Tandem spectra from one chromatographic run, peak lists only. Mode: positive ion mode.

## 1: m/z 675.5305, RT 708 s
197.0707: 3
405.1626: 4
479.3492: 5
503.2419: 6
551.4988: 4
593.2673: 6
657.5168: 3
672.4625: 3
673.5206: 93
675.5310: 100

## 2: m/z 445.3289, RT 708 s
109.1036: 8
111.1177: 14
179.0706: 55
202.1030: 8
253.1525: 9
385.1986: 10
403.1927: 8
429.3683: 12
443.2286: 9
445.3301: 100

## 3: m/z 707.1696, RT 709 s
207.0305: 4
281.0513: 5
357.0670: 8
432.0888: 5
483.3477: 4
577.5081: 4
703.5374: 5
705.3727: 4
705.4932: 6
707.1677: 100

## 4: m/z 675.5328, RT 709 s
139.1460: 4
253.1897: 4
319.2199: 4
349.1378: 4
459.3456: 4
479.3599: 6
672.4900: 4
672.5251: 5
673.5214: 70
675.5340: 100

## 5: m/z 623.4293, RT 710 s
83.0850: 6
95.0879: 8
149.1312: 10
313.2769: 7
378.3034: 6
497.4217: 100
498.4254: 48
499.4281: 12
561.2867: 10
621.3066: 50

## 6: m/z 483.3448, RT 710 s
83.0848: 10
123.0415: 8
135.1167: 9
136.1167: 8
147.1190: 9
193.0854: 13
323.2225: 9
441.8297: 8
481.2294: 17
483.3471: 100

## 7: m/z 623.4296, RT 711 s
81.0695: 6
183.0406: 4
241.1847: 6
461.2370: 5
497.4230: 100
497.4929: 5
498.4227: 31
499.4391: 8
621.3092: 30
621.4519: 5

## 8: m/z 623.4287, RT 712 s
123.1156: 6
149.1307: 7
155.0098: 5
313.2773: 9
497.4198: 100
498.4268: 36
499.4286: 9
561.2863: 7
562.2912: 7
621.3098: 29

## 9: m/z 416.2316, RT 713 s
81.0705: 70
82.0726: 77
83.0859: 81
95.0841: 84
119.0836: 81
225.0416: 97
261.2190: 93
265.1113: 69
332.1578: 78
335.1562: 100

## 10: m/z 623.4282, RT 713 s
109.1037: 6
183.0394: 7
239.2352: 6
241.1848: 5
313.2785: 6
445.2096: 6
497.4202: 100
498.4223: 30
561.2963: 9
621.3089: 49

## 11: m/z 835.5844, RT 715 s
135.1150: 8
261.2207: 11
335.2608: 42
336.2631: 11
613.4849: 33
614.4876: 13
671.5396: 73
672.5394: 38
833.5787: 9
835.5865: 100

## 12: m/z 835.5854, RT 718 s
187.0361: 6
653.5247: 6
671.5385: 72
672.5428: 28
673.5410: 8
817.5621: 3
833.5698: 8
835.5850: 100

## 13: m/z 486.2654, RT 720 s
225.0455: 30
304.1023: 31
310.0974: 94
311.0982: 42
313.2727: 37
358.1496: 100
359.1501: 29
483.2871: 33
483.3946: 51
484.3953: 40

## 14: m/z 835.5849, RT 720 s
187.0357: 5
669.5405: 4
671.5372: 96
672.5400: 39
673.5480: 14
833.5730: 9
835.5839: 100

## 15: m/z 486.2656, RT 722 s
109.1000: 46
181.0840: 60
185.0567: 41
185.8944: 36
188.9709: 57
219.0592: 51
230.0887: 42
310.1028: 100
402.2923: 38
483.2529: 76

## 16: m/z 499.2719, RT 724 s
123.0417: 55
174.9901: 58
181.0820: 100
185.0092: 60
281.0802: 52
335.1495: 80
339.1814: 76
497.2261: 55
497.2867: 76
497.3048: 78

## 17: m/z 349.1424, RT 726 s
113.9805: 11
190.0447: 10
206.1698: 10
229.0793: 12
277.1840: 13
279.1190: 12
293.1160: 12
347.1517: 13
347.2569: 25
349.1469: 100

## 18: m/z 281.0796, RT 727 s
84.0855: 23
97.0649: 39
121.1014: 41
142.1439: 23
167.1392: 23
189.1248: 25
197.8618: 23
236.0519: 35
265.2578: 33
281.0832: 100

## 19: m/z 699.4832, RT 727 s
123.0399: 20
363.2100: 26
559.2327: 14
563.5289: 14
573.4822: 32
575.5042: 59
679.5041: 13
697.3690: 13
697.4912: 21
699.4884: 100

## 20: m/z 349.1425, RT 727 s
123.0404: 18
139.0381: 7
141.1622: 7
193.0822: 9
207.0947: 11
242.8555: 9
289.1445: 18
304.1674: 9
307.1513: 8
349.1450: 100

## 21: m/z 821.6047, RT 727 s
104.1054: 5
147.1166: 5
288.2035: 4
474.1873: 4
591.5234: 5
655.4837: 5
818.4237: 5
818.6066: 4
819.5905: 16
821.6078: 100

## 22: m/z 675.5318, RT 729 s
329.1703: 5
411.3181: 5
479.3505: 5
553.5043: 6
657.5231: 6
672.4346: 8
672.5338: 6
673.5164: 24
673.5647: 10
675.5333: 100

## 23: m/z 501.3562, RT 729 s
150.0328: 8
189.0533: 6
217.0404: 7
441.3279: 8
463.3739: 15
483.3450: 18
499.2280: 12
499.2991: 17
499.3788: 11
501.3524: 100

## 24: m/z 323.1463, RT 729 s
203.0324: 15
239.0712: 18
241.0511: 31
253.0811: 18
255.0650: 12
271.0898: 23
281.0819: 36
282.0775: 15
297.1143: 18
323.1430: 100

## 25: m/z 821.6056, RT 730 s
123.0405: 5
227.2052: 2
336.1909: 2
585.3741: 3
781.7151: 3
817.6337: 3
818.5863: 6
819.4997: 3
819.5944: 9
821.6061: 100

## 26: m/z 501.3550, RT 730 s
156.0932: 8
160.1207: 9
190.9642: 7
223.0930: 7
255.0814: 7
463.3421: 10
498.3513: 8
499.2750: 19
499.3955: 7
501.3584: 100

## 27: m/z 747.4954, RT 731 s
93.0682: 26
148.9965: 67
151.0771: 21
175.1489: 17
191.1085: 42
485.3589: 21
486.3615: 17
600.5026: 15
745.5901: 87
747.4967: 100

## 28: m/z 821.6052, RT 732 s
136.1185: 6
209.0807: 5
331.2675: 10
485.1797: 6
607.2538: 9
661.5419: 6
662.5338: 7
817.6010: 7
819.5814: 17
821.6059: 100

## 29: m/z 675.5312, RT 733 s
349.1425: 7
350.1490: 13
417.2062: 6
552.4988: 12
553.4907: 7
657.5170: 24
658.5249: 6
672.5346: 9
673.5180: 27
675.5276: 100

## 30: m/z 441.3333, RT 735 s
138.0615: 14
175.0351: 24
235.1267: 14
253.0979: 10
277.1430: 8
309.1331: 10
425.2653: 9
439.1893: 21
439.2417: 11
441.3383: 100

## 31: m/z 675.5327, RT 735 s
123.1165: 4
227.1291: 3
349.1416: 4
439.1949: 3
552.5056: 15
657.5326: 5
672.4905: 4
672.5488: 9
673.5175: 21
675.5319: 100

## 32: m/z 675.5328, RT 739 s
123.0399: 4
181.0833: 4
339.0917: 3
479.3558: 5
552.5024: 10
657.5134: 6
672.4904: 6
672.5524: 5
673.5125: 10
675.5330: 100

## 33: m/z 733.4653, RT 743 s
137.0594: 32
148.9969: 8
183.0423: 7
231.1738: 13
277.1779: 34
278.1894: 7
589.4470: 100
590.4532: 44
591.4528: 9
607.4525: 28

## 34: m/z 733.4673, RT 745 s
137.0597: 46
175.1120: 9
249.1878: 11
277.1820: 46
278.1843: 11
589.4488: 100
590.4492: 54
591.4468: 11
607.4506: 22
731.5485: 7

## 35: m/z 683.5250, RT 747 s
119.0869: 11
135.1160: 6
179.1432: 6
303.2668: 10
331.2617: 64
332.2614: 8
333.2670: 6
335.2601: 7
481.3657: 7
683.5278: 100

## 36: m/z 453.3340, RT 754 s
123.0367: 3
187.0370: 69
188.0462: 3
203.1418: 3
209.0779: 2
259.0895: 2
451.2251: 10
451.3170: 3
453.3345: 100

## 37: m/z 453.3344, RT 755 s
187.0366: 64
188.0391: 9
205.0455: 3
451.2217: 2
453.3342: 100

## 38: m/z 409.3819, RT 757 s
81.0689: 48
123.1174: 40
133.1032: 28
135.1173: 28
161.1312: 38
163.1489: 26
177.1644: 37
271.2477: 27
407.2050: 32
409.3793: 100

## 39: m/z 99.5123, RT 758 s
78.9999: 22
83.9959: 13
88.0040: 57
97.0090: 100
98.0084: 40

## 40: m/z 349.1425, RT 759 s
161.0997: 7
191.0073: 8
249.1288: 7
261.1636: 9
291.1640: 9
293.1366: 18
329.1469: 11
347.1773: 10
347.2501: 17
349.1433: 100

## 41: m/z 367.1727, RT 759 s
123.0787: 39
137.0572: 30
167.0786: 18
177.0529: 18
181.0851: 21
237.1130: 22
355.0654: 19
365.1926: 44
365.2425: 21
367.1772: 100

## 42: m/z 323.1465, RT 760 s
193.0845: 23
201.0514: 11
211.0739: 12
213.0554: 18
239.0698: 14
255.0690: 23
281.0767: 35
282.0848: 11
321.2081: 10
323.1480: 100

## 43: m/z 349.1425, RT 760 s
166.0537: 12
195.0616: 9
243.0717: 9
279.1210: 10
289.1437: 8
291.1610: 12
294.2271: 8
347.1161: 12
347.2465: 8
349.1449: 100

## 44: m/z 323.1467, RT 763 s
209.0774: 8
239.0706: 12
241.0461: 13
253.0854: 8
281.0771: 33
282.0854: 9
297.1122: 9
311.1311: 10
321.1368: 8
323.1459: 100

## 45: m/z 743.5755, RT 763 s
121.0636: 22
145.1017: 32
148.9949: 37
151.0772: 53
191.1062: 22
203.1076: 20
308.2935: 24
599.5063: 24
741.5464: 28
743.5728: 100

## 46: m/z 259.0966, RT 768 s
189.0529: 5
201.0553: 8
205.0502: 8
217.0499: 9
227.0725: 12
229.0480: 32
230.0548: 4
243.0638: 6
244.0707: 5
259.0973: 100

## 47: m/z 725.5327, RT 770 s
371.2567: 14
372.2593: 6
427.2826: 11
445.2931: 6
599.5036: 5
707.5208: 25
708.5294: 12
722.4775: 6
723.4809: 3
725.5342: 100

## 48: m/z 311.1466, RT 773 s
124.0865: 10
137.0973: 12
179.0719: 11
181.0843: 12
193.0777: 12
251.0862: 16
251.1306: 19
309.1292: 23
309.1682: 27
311.1506: 100

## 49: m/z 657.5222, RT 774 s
309.1607: 7
327.1368: 6
353.1392: 6
654.9736: 6
655.3162: 7
655.3541: 8
655.4301: 6
655.5074: 9
655.5914: 10
657.5193: 100

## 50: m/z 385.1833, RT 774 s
99.0442: 20
125.0994: 15
137.0553: 15
197.0807: 34
255.1192: 23
311.1466: 15
338.3473: 15
339.3524: 15
383.2465: 24
385.1826: 100

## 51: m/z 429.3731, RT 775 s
149.0979: 5
163.1124: 6
165.0919: 41
166.0924: 8
173.0979: 5
177.0927: 13
219.1351: 5
427.1967: 7
427.2310: 7
429.3747: 100

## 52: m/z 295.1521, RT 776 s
90.9756: 8
178.1004: 7
179.1077: 10
181.0807: 9
195.1000: 12
237.1048: 20
276.2041: 7
293.1287: 11
293.1791: 11
295.1489: 100

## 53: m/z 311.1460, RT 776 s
83.0863: 30
123.0513: 17
123.0813: 21
181.0906: 25
233.1224: 18
237.1060: 20
251.1259: 21
309.1326: 50
309.1624: 27
311.1478: 100

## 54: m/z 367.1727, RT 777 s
125.0183: 29
137.0591: 55
177.0860: 18
197.0833: 17
229.1581: 20
237.1089: 41
279.1593: 19
365.1931: 52
365.3241: 23
367.1731: 100

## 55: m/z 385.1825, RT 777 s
123.0456: 39
137.0587: 50
197.0777: 21
216.9217: 23
237.9877: 18
253.1008: 44
255.1174: 31
311.1398: 21
383.1660: 100
385.1863: 81

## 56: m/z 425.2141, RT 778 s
165.0876: 27
209.0841: 25
237.1107: 32
295.1164: 29
295.1524: 27
311.1578: 24
349.1503: 25
423.1953: 68
423.2344: 27
425.2169: 100

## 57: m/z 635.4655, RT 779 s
113.0671: 13
235.1273: 18
355.3089: 13
360.2512: 14
615.5583: 27
633.1633: 17
633.3886: 12
633.4655: 18
633.5400: 19
635.4705: 100

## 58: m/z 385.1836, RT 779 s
123.0407: 60
137.0601: 24
177.0881: 35
197.0804: 23
237.1183: 20
255.1241: 38
311.1392: 28
383.1727: 31
383.2126: 32
385.1852: 100

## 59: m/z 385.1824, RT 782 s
123.0459: 15
140.0430: 17
179.0650: 23
193.0899: 19
237.0689: 16
237.1066: 17
338.3422: 15
383.1577: 28
383.2036: 16
385.1822: 100

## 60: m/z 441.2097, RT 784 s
123.0406: 64
137.0586: 20
149.0587: 17
155.1070: 20
197.1163: 16
235.1207: 24
311.1469: 21
439.1984: 38
439.2275: 67
441.2132: 100

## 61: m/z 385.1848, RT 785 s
123.0399: 16
123.0796: 16
139.0381: 12
197.0792: 18
237.1117: 13
255.1178: 20
295.1238: 12
383.1709: 32
383.1978: 26
385.1807: 100

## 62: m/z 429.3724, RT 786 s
123.0424: 20
163.1138: 12
165.0919: 100
176.1157: 13
177.0883: 15
205.1202: 20
273.2545: 15
289.2206: 13
427.2257: 42
429.3766: 75

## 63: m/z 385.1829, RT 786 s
121.0619: 34
123.0390: 21
125.0194: 31
137.0580: 31
197.0742: 21
237.1079: 25
255.1247: 46
383.1693: 61
383.2061: 22
385.1859: 100

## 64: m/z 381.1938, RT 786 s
177.0895: 21
195.1026: 22
209.0764: 16
237.1076: 14
251.1241: 14
313.1474: 88
314.1433: 36
321.2062: 15
379.2061: 29
381.1915: 100

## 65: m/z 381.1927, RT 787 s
109.0653: 12
237.1075: 23
257.0798: 36
259.0914: 14
313.1445: 100
314.1450: 18
340.1649: 12
379.1781: 13
379.2477: 15
381.1873: 53

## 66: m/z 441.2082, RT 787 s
123.0433: 35
137.0650: 24
163.0700: 22
197.0809: 36
237.1105: 20
251.1239: 28
311.1532: 25
439.1984: 30
439.2267: 44
441.2103: 100

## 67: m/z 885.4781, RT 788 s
236.2319: 4
252.9842: 3
270.9860: 13
329.0259: 7
467.2154: 4
605.2426: 12
606.2438: 5
607.2517: 21
608.2518: 4
885.4780: 100

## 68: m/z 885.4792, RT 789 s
255.1178: 3
264.2705: 4
270.9845: 4
288.9954: 3
329.0361: 7
420.9502: 3
605.2325: 15
607.2520: 15
883.7520: 3
885.4781: 100

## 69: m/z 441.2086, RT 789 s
123.0423: 38
126.0240: 28
153.0532: 27
225.0693: 28
295.1579: 28
367.1786: 27
403.3569: 35
439.2056: 49
439.2425: 79
441.2072: 100

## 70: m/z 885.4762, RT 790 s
270.9851: 13
286.9853: 4
323.2006: 4
329.0270: 7
605.2368: 16
606.2335: 6
607.2546: 16
610.2462: 3
883.7072: 3
885.4784: 100

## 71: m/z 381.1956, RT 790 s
209.0822: 20
223.0958: 14
237.1069: 24
271.0980: 18
305.1349: 22
313.1436: 100
314.1454: 31
325.1399: 14
379.1679: 36
379.3211: 15

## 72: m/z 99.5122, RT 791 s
78.5441: 20
87.9998: 16
89.0058: 20
97.0088: 100

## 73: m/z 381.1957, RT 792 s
123.0406: 45
179.1080: 15
205.0791: 14
209.0796: 14
235.1304: 14
255.1223: 17
271.0973: 29
313.1411: 100
321.1639: 16
379.1700: 38

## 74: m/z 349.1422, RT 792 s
121.0888: 9
179.0323: 8
179.0688: 16
181.0842: 7
193.1517: 7
224.0898: 7
231.1226: 7
247.1697: 7
347.1814: 9
349.1437: 100

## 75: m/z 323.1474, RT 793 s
123.0450: 12
227.0712: 7
241.0527: 13
251.0818: 8
281.0769: 14
297.1018: 7
299.0881: 7
321.1710: 18
321.2027: 8
323.1467: 100

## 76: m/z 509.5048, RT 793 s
209.0859: 11
226.2192: 24
254.2483: 59
256.2649: 14
282.2812: 52
310.3133: 15
507.2635: 14
507.2877: 17
507.3228: 12
509.5067: 100

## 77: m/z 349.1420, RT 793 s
123.0411: 28
123.0783: 13
221.1023: 10
273.1440: 14
289.1351: 10
293.1302: 19
347.1828: 22
347.2290: 12
347.2697: 14
349.1452: 100

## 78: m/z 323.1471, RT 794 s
213.0526: 13
235.1268: 10
241.0537: 12
263.1237: 11
265.1079: 12
271.0995: 16
281.0798: 34
297.1185: 10
321.1434: 13
323.1460: 100

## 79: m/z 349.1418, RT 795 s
80.9490: 5
105.0395: 4
179.1393: 5
185.0074: 5
229.0974: 6
261.2169: 6
289.1401: 6
347.1378: 5
347.2112: 7
349.1425: 100

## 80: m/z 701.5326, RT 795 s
123.0433: 5
313.2839: 5
371.2521: 12
427.2878: 5
445.2924: 6
573.4894: 15
574.4969: 7
683.5261: 18
684.5243: 9
701.5344: 100

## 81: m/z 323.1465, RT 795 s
185.0591: 9
235.1221: 6
239.0698: 7
241.0567: 7
271.0987: 10
281.0801: 30
299.0906: 6
321.1536: 7
321.1877: 7
323.1446: 100

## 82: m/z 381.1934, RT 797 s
123.0434: 26
181.0818: 23
209.0794: 42
245.0809: 28
257.0764: 23
313.1461: 100
314.1469: 24
379.1743: 83
379.2086: 36
381.1910: 98

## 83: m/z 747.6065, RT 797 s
151.0755: 28
153.0486: 27
235.1389: 27
279.1544: 31
555.4125: 30
744.4408: 36
744.5980: 62
745.5212: 38
745.5754: 77
747.6035: 100

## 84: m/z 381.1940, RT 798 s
125.0219: 26
163.0735: 23
191.0684: 26
257.0823: 48
271.1007: 25
313.1457: 91
314.1483: 47
379.1735: 61
379.2102: 26
381.1886: 100

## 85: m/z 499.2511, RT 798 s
123.0465: 35
137.0584: 39
197.0778: 30
219.1332: 36
237.1121: 46
251.1301: 34
297.1282: 25
497.2275: 65
497.2630: 82
499.2490: 100

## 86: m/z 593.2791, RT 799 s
181.0827: 8
251.1563: 8
310.3076: 10
445.2051: 14
447.2122: 13
460.2218: 9
461.2309: 17
533.2554: 13
534.2552: 14
593.2736: 100

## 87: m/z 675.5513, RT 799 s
111.1185: 6
256.1270: 5
349.1368: 6
419.3166: 32
420.3187: 12
672.3528: 6
672.5547: 7
673.1209: 6
673.5548: 10
675.5517: 100

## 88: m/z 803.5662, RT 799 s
251.2345: 6
272.6982: 6
293.1302: 5
337.2707: 5
521.3029: 19
523.3221: 20
524.3369: 7
801.5572: 5
801.6030: 7
803.5669: 100

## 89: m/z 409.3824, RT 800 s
123.1160: 34
137.1305: 34
149.1310: 37
221.1112: 25
231.2116: 53
293.1721: 18
351.1823: 16
407.2043: 32
407.2744: 16
409.3849: 100

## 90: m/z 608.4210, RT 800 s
83.0865: 5
209.0829: 4
324.2884: 4
419.2171: 3
548.2231: 3
605.3185: 4
605.4839: 4
605.5004: 5
606.5237: 3
608.4208: 100

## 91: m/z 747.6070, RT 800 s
95.0857: 34
119.0801: 24
151.0731: 50
163.1490: 35
191.1059: 36
204.1085: 24
205.1188: 25
744.4648: 43
745.5734: 49
747.6050: 100

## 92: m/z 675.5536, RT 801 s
109.0978: 4
165.0922: 5
419.3149: 12
552.5046: 7
627.3489: 4
673.3127: 4
673.4319: 4
673.4966: 5
673.5724: 6
675.5539: 100

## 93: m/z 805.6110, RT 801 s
123.0447: 8
164.0797: 7
367.2128: 6
374.2184: 6
789.5080: 7
802.5675: 8
802.7163: 5
803.4322: 7
803.5750: 29
805.6070: 100

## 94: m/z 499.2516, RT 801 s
117.9599: 21
123.0402: 50
193.0845: 28
211.0637: 32
237.1109: 39
255.1142: 27
309.1302: 30
424.2080: 26
497.2468: 76
499.2508: 100

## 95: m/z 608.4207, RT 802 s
120.0279: 3
251.0808: 4
301.0693: 7
349.1339: 5
349.1593: 3
357.1525: 4
535.2701: 6
605.2699: 4
606.4409: 4
608.4203: 100

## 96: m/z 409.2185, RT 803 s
139.0765: 17
195.0581: 20
209.0792: 17
223.0943: 21
235.1331: 19
237.1076: 18
278.1130: 16
293.1376: 17
407.2022: 60
409.2196: 100

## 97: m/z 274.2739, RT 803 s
106.0854: 14
107.9673: 19
137.0910: 11
202.0869: 23
203.0914: 15
215.1290: 9
218.1369: 9
220.2297: 13
256.1363: 12
274.2757: 100

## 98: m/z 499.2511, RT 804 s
123.0388: 46
137.0559: 51
177.0853: 39
193.0164: 33
237.1207: 42
251.1278: 49
425.2127: 33
497.2361: 100
497.2791: 87
497.3608: 33

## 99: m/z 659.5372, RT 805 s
181.0860: 3
209.0832: 2
238.1144: 1
467.3117: 2
656.2927: 2
657.3704: 3
657.4910: 3
657.5439: 2
657.5889: 2
659.5372: 100

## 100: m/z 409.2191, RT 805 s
107.0466: 16
123.0428: 16
181.0859: 20
191.1789: 17
219.1049: 20
237.1083: 19
295.1450: 19
407.2336: 57
407.2758: 20
409.2188: 100

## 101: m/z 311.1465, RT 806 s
84.0464: 10
169.0865: 10
181.0837: 25
193.0873: 11
237.1085: 10
239.0897: 16
251.1332: 15
309.1286: 41
309.1658: 24
311.1490: 100

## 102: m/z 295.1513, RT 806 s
123.0447: 12
125.0213: 12
177.0875: 9
192.0751: 10
213.1133: 17
237.1099: 39
293.1338: 22
293.1742: 13
293.2052: 12
295.1519: 100

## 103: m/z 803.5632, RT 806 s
181.0842: 7
197.0776: 7
368.1905: 8
519.2802: 11
525.3339: 8
799.6158: 8
801.4305: 8
801.5026: 9
801.5931: 8
803.5692: 100

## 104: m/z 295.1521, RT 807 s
85.1007: 11
123.0421: 26
140.0764: 13
165.0886: 10
183.0628: 16
195.0953: 19
221.1126: 13
237.1102: 58
293.1739: 11
295.1516: 100

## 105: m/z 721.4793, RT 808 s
123.1152: 18
148.9962: 69
251.1261: 23
517.2584: 20
595.4705: 77
596.4788: 19
719.3610: 19
719.4382: 31
719.5281: 51
721.4733: 100

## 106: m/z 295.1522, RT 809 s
85.0260: 9
123.0437: 13
179.0673: 18
181.0818: 11
235.1330: 21
237.1122: 16
266.1556: 10
293.1372: 15
293.1704: 12
295.1550: 100

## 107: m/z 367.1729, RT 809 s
123.0409: 26
209.0776: 31
237.0988: 18
253.1094: 15
293.1361: 18
295.1515: 29
349.1636: 15
365.1492: 25
365.1899: 60
367.1736: 100

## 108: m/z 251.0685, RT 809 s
111.0082: 53
164.0839: 36
181.1003: 27
193.0809: 37
195.0994: 45
196.0518: 33
229.9622: 41
249.1453: 27
251.0695: 100

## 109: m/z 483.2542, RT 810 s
121.0634: 23
123.0426: 39
137.0604: 34
181.0786: 16
192.0792: 17
205.0899: 21
313.1480: 17
468.3768: 20
481.2556: 41
483.2583: 100

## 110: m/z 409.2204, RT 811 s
123.0417: 19
137.0594: 27
165.1277: 12
179.1062: 14
181.0796: 20
295.1516: 21
319.1533: 14
407.2066: 57
407.3194: 27
409.2181: 100

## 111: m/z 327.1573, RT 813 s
213.0532: 7
239.0691: 8
241.0479: 8
255.0639: 6
259.0958: 7
271.0949: 25
285.1111: 15
297.1135: 9
325.1611: 6
327.1589: 100

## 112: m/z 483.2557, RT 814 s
164.0816: 34
197.0767: 48
237.1089: 60
238.0778: 27
238.1152: 33
285.1339: 31
355.1926: 25
441.1276: 25
481.1924: 26
481.2491: 100

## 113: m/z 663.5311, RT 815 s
137.0582: 22
295.1496: 22
463.2574: 23
463.3589: 68
464.3573: 85
660.5616: 60
661.2755: 34
661.3486: 40
661.5375: 77
663.5375: 100

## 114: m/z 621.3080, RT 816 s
211.0952: 14
340.3587: 12
393.9774: 12
445.1978: 20
561.2715: 13
562.2845: 15
618.5289: 15
619.4268: 38
619.5061: 21
621.3104: 100

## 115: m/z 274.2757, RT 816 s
81.0694: 10
85.0636: 9
106.0819: 17
202.0864: 14
203.1806: 8
208.9579: 9
209.0820: 10
240.0275: 10
256.1362: 9
274.2757: 100

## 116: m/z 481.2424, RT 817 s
123.0418: 48
179.1045: 24
197.0790: 30
209.0818: 26
223.0981: 22
235.1270: 61
391.2865: 23
479.2188: 69
479.2629: 42
481.2485: 100

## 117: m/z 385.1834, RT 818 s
123.0403: 72
135.0787: 19
137.0551: 30
138.0590: 19
169.0440: 25
223.0896: 20
253.1115: 19
255.1221: 26
383.1662: 51
385.1879: 100

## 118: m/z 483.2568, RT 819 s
123.0425: 23
177.0879: 18
225.0603: 27
237.1080: 48
251.1254: 28
253.1055: 23
293.1691: 31
423.2433: 22
481.2389: 100
483.2549: 61

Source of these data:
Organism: Citrus sinensis
MS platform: maXis 4G
Preparation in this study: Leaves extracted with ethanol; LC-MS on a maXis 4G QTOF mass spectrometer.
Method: maXis 4G LC-MS
Material: leaf
Extract: ethanol
Data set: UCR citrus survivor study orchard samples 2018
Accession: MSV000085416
